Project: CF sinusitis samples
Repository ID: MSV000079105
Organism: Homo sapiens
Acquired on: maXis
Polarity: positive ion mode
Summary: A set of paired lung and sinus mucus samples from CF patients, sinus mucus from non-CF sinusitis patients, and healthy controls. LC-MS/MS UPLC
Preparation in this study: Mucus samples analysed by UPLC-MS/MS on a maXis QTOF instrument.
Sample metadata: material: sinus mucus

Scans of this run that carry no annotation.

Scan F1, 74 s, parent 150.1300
# MZ;I(rel)
150.129;100
136.109;36
135.124;17
135.103;95
134.099;81
121.085;37
118.920;30
108.089;28
107.087;45
107.071;34

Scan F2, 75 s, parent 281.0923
# MZ;I(rel)
249.944;25
233.863;23
221.929;26
214.937;26
194.907;25
179.024;39
171.032;27
162.011;39
161.014;100
115.008;51

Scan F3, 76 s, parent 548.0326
# MZ;I(rel)
508.030;62
498.487;100
480.490;56
477.826;49
426.349;71
402.165;72
396.827;49
385.382;50
347.885;54
241.141;60

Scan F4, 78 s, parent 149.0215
# MZ;I(rel)
136.937;18
136.107;14
135.105;100
134.945;22
134.098;40
120.084;11
106.011;14

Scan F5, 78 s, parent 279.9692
# MZ;I(rel)
239.936;31
212.014;47
182.014;31
179.025;100
163.031;33
161.015;91
144.996;31
143.998;80
133.017;74
115.011;88

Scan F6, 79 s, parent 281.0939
# MZ;I(rel)
241.939;27
223.048;16
220.049;17
205.036;17
179.024;54
165.015;15
161.015;100
143.997;36
133.020;24
115.006;33

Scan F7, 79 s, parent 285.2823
# MZ;I(rel)
227.891;88
200.947;59
198.952;55
191.944;59
189.909;59
183.940;62
179.023;60
161.958;97
161.014;100
160.997;62

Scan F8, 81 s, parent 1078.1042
# MZ;I(rel)
946.002;9
934.359;3
932.273;11
850.639;8
759.809;11
726.843;5
528.771;6
158.091;7
157.085;100
148.958;6

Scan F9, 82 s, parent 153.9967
# MZ;I(rel)
137.966;15
136.942;21
135.940;18
134.943;100
133.981;15
133.018;21
124.009;17
123.040;15
121.157;15
116.933;76

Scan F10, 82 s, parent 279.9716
# MZ;I(rel)
222.952;32
185.923;35
179.025;100
177.048;50
161.015;92
159.035;47
155.973;34
152.005;34
144.000;62
105.042;38

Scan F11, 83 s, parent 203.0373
# MZ;I(rel)
178.983;42
163.965;45
162.974;44
155.976;42
144.084;67
118.067;100
116.934;71
115.007;62
103.012;46
102.093;57

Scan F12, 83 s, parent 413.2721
# MZ;I(rel)
370.887;100
314.979;72
313.910;59
303.976;60
299.899;67
274.891;65
272.891;66
250.886;59
227.110;64
171.009;70

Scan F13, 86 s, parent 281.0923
# MZ;I(rel)
230.929;20
227.897;21
202.936;24
198.235;20
191.074;20
179.022;50
163.003;25
162.011;22
161.014;100
144.000;64

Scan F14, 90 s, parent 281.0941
# MZ;I(rel)
263.909;32
230.934;32
206.873;33
179.025;100
177.045;41
162.015;46
161.013;90
143.998;46
133.020;48
115.007;39

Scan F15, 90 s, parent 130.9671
# MZ;I(rel)
117.978;69
116.933;100
96.996;87

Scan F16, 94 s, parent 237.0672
# MZ;I(rel)
218.939;32
200.929;29
179.028;46
170.970;18
161.015;100
158.971;44
149.973;21
140.957;30
133.018;59
115.006;76

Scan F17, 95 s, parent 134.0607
# MZ;I(rel)
124.976;39
116.931;100
115.968;35
115.006;34
106.964;35
105.039;54
97.992;35
97.960;78
96.032;43
88.956;39

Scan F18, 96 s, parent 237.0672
# MZ;I(rel)
200.926;37
179.022;52
176.984;83
174.993;34
161.012;100
152.956;68
140.957;52
122.950;48
115.009;85
101.951;54

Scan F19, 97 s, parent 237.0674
# MZ;I(rel)
200.927;34
179.023;85
176.981;52
174.986;33
168.929;27
161.014;67
158.972;72
140.961;42
115.007;100
96.998;52

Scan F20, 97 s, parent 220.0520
# MZ;I(rel)
176.981;45
152.955;42
151.941;29
144.001;36
135.961;29
123.946;27
116.932;100
115.007;44
105.001;30
97.988;33

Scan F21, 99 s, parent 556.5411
# MZ;I(rel)
527.529;25
518.515;100
507.506;33
498.493;61
481.287;25
480.475;25
469.303;25
451.492;24
436.181;27
395.488;30

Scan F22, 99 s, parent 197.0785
# MZ;I(rel)
174.974;100
166.963;41
156.964;91
150.956;52
140.960;73
138.952;44
134.943;54
116.931;51
103.013;36
101.951;56

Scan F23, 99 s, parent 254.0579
# MZ;I(rel)
236.951;81
234.949;58
218.951;47
200.931;45
198.919;70
192.913;48
183.916;73
161.958;46
110.975;48
101.952;100

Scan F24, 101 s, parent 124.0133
# MZ;I(rel)
120.941;40
116.932;100
116.002;43
115.008;44
106.964;48
106.076;40
106.021;45
98.992;41
97.990;91
97.958;88

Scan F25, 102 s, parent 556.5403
# MZ;I(rel)
527.515;67
518.516;100
498.514;51
498.482;29
489.486;25
480.487;25
459.845;32
442.503;24
431.853;25
406.836;26

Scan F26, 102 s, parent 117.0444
# MZ;I(rel)
113.998;63
100.956;31
99.000;41
97.994;56
96.996;100

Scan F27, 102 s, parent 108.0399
# MZ;I(rel)
102.927;30
97.991;100
97.014;33

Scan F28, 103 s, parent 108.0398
# MZ;I(rel)
100.958;100
98.199;80
97.991;82
96.998;86
66.662;11

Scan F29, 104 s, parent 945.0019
# MZ;I(rel)
944.994;100
885.911;41
826.658;43
792.710;28
782.712;50
764.677;28
756.691;27
729.286;53
710.644;45
486.821;33

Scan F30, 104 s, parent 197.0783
# MZ;I(rel)
174.974;100
162.967;19
156.964;62
140.960;43
139.037;46
138.954;68
134.940;34
122.950;33
101.952;47
100.952;22

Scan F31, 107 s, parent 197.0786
# MZ;I(rel)
174.974;100
158.973;22
156.963;93
140.966;38
140.040;24
139.953;31
138.952;61
134.941;30
120.954;35
116.932;31

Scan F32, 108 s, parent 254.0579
# MZ;I(rel)
234.954;100
218.938;76
200.926;77
198.923;86
183.914;54
171.963;48
143.946;45
140.916;64
115.009;85
101.949;93

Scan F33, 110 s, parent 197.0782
# MZ;I(rel)
174.975;89
158.971;72
156.965;100
140.960;92
139.038;26
138.952;52
134.941;47
122.949;37
121.024;36
114.918;27

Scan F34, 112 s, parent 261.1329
# MZ;I(rel)
237.950;58
236.946;73
230.951;59
230.929;61
218.940;97
217.019;59
200.929;100
192.966;72
133.993;62
128.986;58

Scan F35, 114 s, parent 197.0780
# MZ;I(rel)
174.975;57
158.972;43
156.965;100
140.960;36
139.953;23
138.954;58
134.945;33
122.957;42
120.954;30
116.931;45

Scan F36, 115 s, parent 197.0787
# MZ;I(rel)
175.970;24
174.975;70
157.017;22
156.963;43
152.953;39
138.953;100
122.950;21
116.931;42
116.053;28
95.064;29

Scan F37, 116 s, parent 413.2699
# MZ;I(rel)
350.388;50
332.870;52
328.887;83
323.234;61
317.389;50
316.851;100
310.878;52
299.906;50
292.897;54
96.996;50

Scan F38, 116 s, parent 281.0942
# MZ;I(rel)
230.931;48
216.972;26
188.932;43
185.910;25
179.025;62
161.015;100
144.996;35
143.998;40
133.018;63
115.011;39

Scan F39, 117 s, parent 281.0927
# MZ;I(rel)
230.928;21
205.929;21
202.893;22
201.962;22
179.024;55
162.007;37
161.014;100
159.032;43
144.989;21
143.999;36

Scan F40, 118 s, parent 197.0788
# MZ;I(rel)
188.860;20
174.997;20
174.974;100
160.966;21
156.964;60
140.961;31
138.953;61
134.944;43
122.948;51
103.016;20

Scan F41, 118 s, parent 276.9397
# MZ;I(rel)
234.951;40
213.927;48
194.907;33
179.028;42
162.053;38
161.014;72
159.095;100
143.999;65
141.945;31
115.013;32

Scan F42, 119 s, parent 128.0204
# MZ;I(rel)
122.960;20
118.924;28
118.723;10
116.933;100
75.746;12

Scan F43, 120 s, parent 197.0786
# MZ;I(rel)
176.985;35
174.975;100
162.942;24
160.916;24
158.975;44
156.962;55
146.971;35
138.952;85
122.949;32
120.956;25

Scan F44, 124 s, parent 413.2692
# MZ;I(rel)
354.865;51
335.886;51
330.920;62
324.850;57
320.884;48
312.915;100
306.242;62
295.199;49
290.906;55
269.888;55

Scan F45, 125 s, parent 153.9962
# MZ;I(rel)
142.985;17
137.964;9
135.947;17
134.944;100
133.978;15
117.933;15
116.933;79
115.004;9
106.961;11
98.974;9

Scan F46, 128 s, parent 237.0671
# MZ;I(rel)
218.936;49
200.926;50
197.034;50
176.982;66
158.971;74
140.959;100
133.018;75
122.948;49
115.008;70
101.953;45

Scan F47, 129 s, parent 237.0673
# MZ;I(rel)
216.927;90
200.930;65
180.950;68
179.025;54
176.984;77
161.013;96
133.018;100
122.952;54
115.007;93
97.994;45

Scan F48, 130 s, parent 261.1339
# MZ;I(rel)
237.929;53
236.953;75
234.954;81
230.927;58
200.928;71
194.904;87
166.929;54
158.969;88
136.949;56
133.983;100

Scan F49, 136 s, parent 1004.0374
# MZ;I(rel)
990.018;9
979.756;10
946.014;15
945.008;34
943.996;100
943.849;14
803.093;8
802.620;16
774.726;9
765.073;13

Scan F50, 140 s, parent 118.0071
# MZ;I(rel)
115.946;66
97.994;100

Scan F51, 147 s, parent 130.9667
# MZ;I(rel)
129.072;72
116.934;100
100.956;63

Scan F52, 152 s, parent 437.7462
# MZ;I(rel)
353.878;33
350.936;31
342.914;29
332.858;30
315.874;32
297.100;38
282.971;36
252.138;43
155.082;78
127.087;100

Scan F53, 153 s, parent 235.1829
# MZ;I(rel)
230.932;50
218.939;41
216.933;60
200.925;50
198.919;43
176.985;54
164.927;49
158.973;45
115.011;45
101.951;100

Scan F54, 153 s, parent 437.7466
# MZ;I(rel)
381.236;33
380.231;25
360.720;23
353.364;22
342.878;26
340.898;22
283.181;33
244.128;26
155.081;100
127.087;77

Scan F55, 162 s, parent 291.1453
# MZ;I(rel)
260.925;39
259.119;100
243.042;38
234.950;48
234.143;39
230.929;36
206.893;39
198.927;67
195.913;39
174.906;35

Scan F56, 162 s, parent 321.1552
# MZ;I(rel)
303.144;100
299.908;57
269.918;72
268.903;53
260.909;71
220.930;58
216.928;69
199.082;58
192.068;53
179.977;51

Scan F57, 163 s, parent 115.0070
# MZ;I(rel)
102.933;71
100.950;57
88.950;100

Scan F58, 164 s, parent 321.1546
# MZ;I(rel)
303.143;100
273.010;48
269.924;49
263.912;49
233.903;58
226.917;53
191.079;49
185.933;49
165.902;55
116.051;49

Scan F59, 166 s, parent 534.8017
# MZ;I(rel)
534.805;14
458.266;38
457.765;92
409.239;20
360.708;17
349.194;30
252.136;49
156.085;14
155.083;100
127.088;42

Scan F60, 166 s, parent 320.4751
# MZ;I(rel)
315.124;31
303.142;100
301.126;32
296.949;29
280.940;49
269.793;30
260.928;43
244.133;30
238.921;42
209.095;46

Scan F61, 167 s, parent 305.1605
# MZ;I(rel)
305.160;100
280.939;7
270.921;7
263.913;11
254.966;7
231.932;7
195.910;7
193.962;7
131.994;7
115.007;9

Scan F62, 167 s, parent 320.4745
# MZ;I(rel)
305.171;58
294.925;67
286.928;56
272.885;58
269.923;100
239.971;64
226.140;56
220.093;61
203.918;61
166.069;56

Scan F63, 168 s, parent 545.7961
# MZ;I(rel)
518.523;31
442.991;34
408.882;28
388.896;35
386.845;30
370.877;27
361.135;28
324.156;43
155.081;100
127.089;63

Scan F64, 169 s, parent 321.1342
# MZ;I(rel)
296.918;53
269.137;51
267.916;58
260.911;65
252.930;52
230.935;100
223.932;72
181.948;51
170.964;54
123.086;53

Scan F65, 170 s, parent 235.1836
# MZ;I(rel)
218.941;54
200.948;72
200.927;68
176.981;100
168.924;60
132.080;54
120.951;61
115.007;72
101.953;60
86.098;56

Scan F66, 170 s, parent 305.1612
# MZ;I(rel)
305.159;100
270.916;16
230.939;15
227.887;20
209.882;14
198.923;15
194.913;14
186.989;14
185.910;14
135.017;35

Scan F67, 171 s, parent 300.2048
# MZ;I(rel)
269.931;54
248.937;71
244.917;100
231.941;54
230.933;69
225.893;66
214.872;58
212.926;56
127.090;50
115.007;51

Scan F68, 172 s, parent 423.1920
# MZ;I(rel)
358.383;23
327.888;21
296.037;21
293.829;22
238.042;21
201.088;26
177.105;65
126.101;25
121.087;24
120.083;100

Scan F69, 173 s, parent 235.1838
# MZ;I(rel)
232.969;69
218.937;76
198.923;58
176.981;60
161.014;76
158.971;68
156.972;64
140.962;100
122.951;97
115.006;78

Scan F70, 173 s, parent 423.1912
# MZ;I(rel)
353.154;64
306.110;100
284.177;77
277.156;63
269.927;66
268.086;63
259.069;60
252.870;59
201.082;59
129.101;79

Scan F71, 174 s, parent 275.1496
# MZ;I(rel)
275.150;63
250.943;63
234.956;48
225.912;47
215.065;45
194.931;50
176.904;81
152.952;51
147.932;49
134.942;100

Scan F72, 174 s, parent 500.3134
# MZ;I(rel)
374.193;12
368.406;10
356.220;11
314.211;14
299.902;12
288.161;29
215.903;11
213.161;51
187.109;100
185.166;39

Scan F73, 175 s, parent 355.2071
# MZ;I(rel)
312.917;100
298.095;61
297.906;64
258.911;54
254.210;57
251.924;60
232.890;55
194.906;54
182.991;90
127.086;61

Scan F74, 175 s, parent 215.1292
# MZ;I(rel)
176.980;68
174.985;89
161.960;58
156.978;61
156.963;67
141.962;58
140.961;100
138.954;86
122.950;91
121.024;58

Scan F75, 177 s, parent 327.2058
# MZ;I(rel)
310.226;60
269.923;100
227.882;56
224.893;61
217.095;67
206.882;54
181.923;57
177.026;54
135.071;58
130.056;60

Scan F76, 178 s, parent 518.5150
# MZ;I(rel)
515.280;57
444.337;58
442.494;100
434.877;59
432.858;57
423.359;56
421.890;57
395.991;58
224.169;58
159.079;62

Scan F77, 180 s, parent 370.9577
# MZ;I(rel)
354.884;59
312.913;45
312.375;44
294.908;61
292.916;63
276.895;100
266.986;44
256.890;47
225.123;46
131.140;44

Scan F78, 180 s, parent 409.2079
# MZ;I(rel)
391.193;100
370.896;44
368.884;38
359.831;33
352.876;43
316.858;39
315.181;29
302.863;41
275.872;32
224.914;33

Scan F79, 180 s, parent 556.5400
# MZ;I(rel)
527.520;70
519.003;49
518.507;100
507.507;50
498.486;51
460.861;49
459.047;52
399.273;48
155.080;48
127.084;47

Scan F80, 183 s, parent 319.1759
# MZ;I(rel)
319.176;100
294.929;26
263.909;21
261.892;34
214.068;21
213.922;24
209.115;20
200.948;20
194.906;24
119.979;21

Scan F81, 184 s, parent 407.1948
# MZ;I(rel)
407.192;100
349.187;19
343.209;8
338.909;11
292.895;9
246.924;8
235.104;10
204.103;8
193.959;9
110.071;18

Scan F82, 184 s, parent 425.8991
# MZ;I(rel)
423.227;89
391.202;75
381.230;54
368.883;41
354.188;46
338.067;41
329.924;45
267.115;43
261.912;43
215.140;100

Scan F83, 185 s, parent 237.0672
# MZ;I(rel)
234.941;34
198.997;48
191.944;31
176.984;31
161.013;58
158.972;29
156.978;46
115.007;100
101.972;30
101.949;43

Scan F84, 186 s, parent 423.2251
# MZ;I(rel)
423.224;32
411.417;9
393.205;11
392.206;27
391.198;100
350.902;8
342.852;7
298.370;8
258.163;7
138.062;7

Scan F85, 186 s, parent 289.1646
# MZ;I(rel)
289.169;100
271.926;53
269.924;62
242.912;52
230.981;63
212.919;49
177.898;52
140.965;54
129.104;50
117.024;46

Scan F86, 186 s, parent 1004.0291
# MZ;I(rel)
943.999;100
849.061;26
780.108;32
437.854;30
292.111;29
270.137;25
205.091;29
204.090;33
186.086;38
168.068;29

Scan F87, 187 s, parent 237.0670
# MZ;I(rel)
234.945;66
218.939;46
200.923;63
179.022;50
176.983;60
161.013;100
140.962;58
134.900;51
115.007;49
101.950;49

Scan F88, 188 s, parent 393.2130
# MZ;I(rel)
393.212;100
377.899;26
336.915;43
331.842;24
286.891;32
285.881;26
266.177;27
243.865;24
241.116;26
136.077;24

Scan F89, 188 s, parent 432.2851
# MZ;I(rel)
394.286;29
338.895;43
283.895;29
263.082;29
207.093;29
191.123;32
188.158;32
177.112;55
133.088;100
129.103;29

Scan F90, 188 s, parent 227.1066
# MZ;I(rel)
207.056;50
200.945;25
189.044;35
188.964;24
186.968;29
183.079;100
163.028;27
161.066;57
148.056;25
139.053;36

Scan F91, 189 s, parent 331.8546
# MZ;I(rel)
276.944;31
258.922;43
248.120;31
229.990;46
229.126;35
211.990;46
202.049;32
173.129;66
168.949;31
136.077;100

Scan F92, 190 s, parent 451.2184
# MZ;I(rel)
451.222;100
418.178;14
398.168;13
393.213;23
374.128;13
358.899;13
287.883;16
284.943;13
206.924;15
157.101;13

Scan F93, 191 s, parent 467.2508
# MZ;I(rel)
467.251;58
436.240;19
435.223;100
370.886;22
347.848;15
312.914;24
294.904;19
282.910;15
185.113;15
136.080;16

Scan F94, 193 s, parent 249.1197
# MZ;I(rel)
249.119;56
233.073;100
227.109;98
207.056;49
189.046;41
183.080;71
179.025;34
161.067;51
161.015;50
139.051;28

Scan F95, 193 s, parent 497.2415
# MZ;I(rel)
497.244;100
495.250;74
411.861;10
365.897;10
334.319;10
293.925;10
293.147;12
235.085;12
110.074;15
97.993;11

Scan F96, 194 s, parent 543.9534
# MZ;I(rel)
542.292;41
541.282;34
498.492;46
497.234;30
406.205;31
405.873;44
211.145;24
205.100;33
188.073;100
183.149;29

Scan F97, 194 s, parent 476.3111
# MZ;I(rel)
370.889;32
357.656;22
350.042;23
317.219;21
317.130;24
312.104;21
240.162;27
134.091;24
133.086;100
129.103;26

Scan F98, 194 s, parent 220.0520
# MZ;I(rel)
178.988;50
168.966;47
158.969;84
145.985;57
144.000;49
140.911;52
135.104;50
116.936;47
107.973;53
101.950;100

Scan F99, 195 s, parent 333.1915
# MZ;I(rel)
333.192;100
312.917;67
306.915;53
258.882;68
245.965;64
232.946;60
231.953;55
194.913;58
166.138;61
120.083;54

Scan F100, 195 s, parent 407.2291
# MZ;I(rel)
407.230;100
320.766;6
279.899;8
257.108;5
255.109;7
226.119;6
188.071;13
170.064;7
159.095;7
110.070;6

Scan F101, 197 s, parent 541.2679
# MZ;I(rel)
541.266;100
539.276;31
507.490;5
454.245;5
450.837;6
442.494;7
395.488;7
340.993;5
272.178;9
171.116;7

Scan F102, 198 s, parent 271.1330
# MZ;I(rel)
271.132;100
251.086;31
249.123;68
233.072;47
222.984;30
161.069;47
135.015;36
133.018;42
117.997;31
115.007;41

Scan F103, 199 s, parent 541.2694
# MZ;I(rel)
541.272;22
539.272;100
481.263;10
425.179;9
424.818;9
396.974;8
395.486;12
345.654;8
188.082;8
169.062;8

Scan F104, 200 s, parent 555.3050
# MZ;I(rel)
555.306;100
523.280;30
456.156;13
456.118;11
454.810;12
451.492;20
428.501;12
395.484;18
376.827;15
299.210;12

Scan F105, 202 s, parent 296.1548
# MZ;I(rel)
294.145;21
238.061;16
237.064;14
220.051;19
179.024;38
178.002;14
162.018;17
161.014;100
143.997;19
115.010;12

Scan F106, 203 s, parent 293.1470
# MZ;I(rel)
293.145;65
277.100;27
271.134;49
251.079;21
239.943;28
233.075;26
227.107;29
179.023;29
161.014;100
139.035;46

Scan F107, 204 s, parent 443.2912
# MZ;I(rel)
404.219;4
370.902;6
360.201;4
356.089;4
352.862;6
334.868;5
230.161;10
229.158;100
188.143;4
187.146;59

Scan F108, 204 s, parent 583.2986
# MZ;I(rel)
583.301;100
525.300;8
510.880;7
499.652;8
487.133;7
480.327;7
460.327;6
451.492;7
448.845;8
212.101;7

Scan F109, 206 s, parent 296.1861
# MZ;I(rel)
257.249;18
234.953;16
220.047;19
195.903;17
180.990;22
179.024;68
162.015;14
161.014;100
133.089;15
102.067;23

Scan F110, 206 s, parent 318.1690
# MZ;I(rel)
318.173;90
316.152;75
309.154;74
284.191;72
249.111;71
248.915;67
242.897;70
241.067;66
151.115;80
120.081;100

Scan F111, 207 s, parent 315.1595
# MZ;I(rel)
315.163;100
296.904;36
293.146;57
262.130;28
240.125;25
233.070;33
196.087;35
179.025;29
178.010;36
161.016;37

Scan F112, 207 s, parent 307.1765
# MZ;I(rel)
272.911;36
245.269;37
230.948;35
229.908;37
223.933;35
177.140;35
170.964;39
153.022;59
135.013;100
133.018;35

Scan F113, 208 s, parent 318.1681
# MZ;I(rel)
262.924;31
259.185;22
233.954;20
210.039;24
205.915;18
180.946;21
180.921;18
160.099;17
133.087;100
124.083;30

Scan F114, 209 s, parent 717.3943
# MZ;I(rel)
717.398;100
674.344;20
673.349;59
663.129;22
657.393;21
642.480;24
620.883;23
321.123;21
225.120;21
201.131;22

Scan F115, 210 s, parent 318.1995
# MZ;I(rel)
227.963;42
223.011;45
221.925;42
166.988;43
155.095;42
135.009;73
134.097;52
133.086;100
129.102;46
120.082;45

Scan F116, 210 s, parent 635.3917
# MZ;I(rel)
520.575;22
498.505;20
492.012;19
345.107;22
201.090;18
187.108;21
177.114;71
134.088;26
133.088;100
131.072;36

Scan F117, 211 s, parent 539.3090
# MZ;I(rel)
539.311;100
485.527;16
415.298;16
337.190;18
290.903;17
249.168;16
150.967;22
136.076;20
129.106;40
120.086;16

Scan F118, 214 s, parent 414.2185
# MZ;I(rel)
414.217;100
405.214;29
393.191;27
392.692;27
392.190;63
381.198;26
370.179;33
352.870;20
326.148;17
233.069;16
